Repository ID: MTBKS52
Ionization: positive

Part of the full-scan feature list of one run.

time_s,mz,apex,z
803,341.291,1.3e1,-
804,243.881,4.2e1,-
804,115.965,3.5e1,-
804,225.002,1.4e1,-
804,509.287,6.0e1,-
805,101.073,1.8e1,-
805,166.997,9.2e0,-
806,483.386,1.0e1,-
806,102.032,7.1e0,-
807,567.195,1.5e1,-
807,155.978,1.4e1,-
808,139.992,9.8e1,-
808,145.955,3.2e1,-
809,137.967,2.8e1,-
809,547.405,5.1e0,-
810,158.965,3.1e1,-
810,101.011,1.0e1,-
810,141.959,5.4e1,-
810,154.970,5.3e1,-
810,178.993,2.7e1,-
811,443.344,5.5e1,-
811,138.976,2.6e1,-
811,184.990,9.4e1,-
812,112.517,3.9e1,-
812,491.281,3.3e1,-
812,142.987,2.5e1,-
812,100.508,7.6e1,-
812,110.018,4.1e1,-
813,524.511,1.1e1,-
814,113.963,4.6e1,-
814,137.970,2.6e1,-
814,124.958,1.0e1,-
814,145.953,2.8e1,-
814,101.509,1.5e1,-
814,114.014,7.1e0,-
814,196.997,4.9e0,-
815,532.342,1.1e1,-
816,137.965,3.2e1,-
816,532.256,1.0e1,-
817,125.970,2.1e1,-
817,171.152,8.1e0,-
818,418.223,1.3e1,-
818,427.399,6.1e0,-
819,140.996,6.4e1,-
819,113.017,3.9e1,-
819,124.955,9.8e0,-
820,491.168,3.7e1,-
820,427.399,6.1e0,-
820,179.997,8.1e0,-
821,114.080,8.1e0,-
822,143.965,6.9e1,-
822,113.014,3.4e1,-
822,183.969,1.6e1,-
822,112.516,3.6e1,-
822,377.318,2.3e1,-
822,149.980,1.7e1,-
824,115.966,3.5e1,-
824,137.967,2.5e1,-
824,100.015,2.3e1,-
824,114.016,1.4e1,-
824,564.555,1.1e1,-
825,113.020,3.0e1,-
825,277.222,1.3e1,-
826,223.989,7.3e1,-
826,524.375,7.2e1,-
826,355.275,1.8e1,-
826,101.504,9.3e0,-
826,114.967,5.1e0,-
827,154.974,5.1e1,-
827,179.997,1.2e1,-
827,644.620,8.3e0,-
828,184.991,9.2e1,-
828,540.411,8.1e0,-
828,141.969,8.9e1,-
828,319.279,1.5e1,-
828,357.272,1.1e1,-
829,138.974,2.3e1,-
829,576.525,1.0e1,-
830,117.959,1.5e1,-
830,151.981,1.0e1,-
830,473.338,3.8e1,-
830,165.990,3.0e1,-
830,113.965,2.9e1,-
830,508.471,1.2e1,-
831,137.963,3.1e1,-
831,394.371,1.3e1,-
831,140.996,5.6e1,-
831,341.267,3.5e1,-
832,480.445,1.5e1,-
832,146.973,9.7e0,-
832,139.023,9.1e0,-
832,166.953,5.1e0,-
832,241.889,2.7e1,-
832,140.956,2.6e1,-
832,452.417,2.2e1,-
832,178.983,2.2e1,-
832,521.470,4.1e0,-
833,111.518,6.1e1,-
833,112.517,4.7e1,-
833,491.171,2.8e1,-
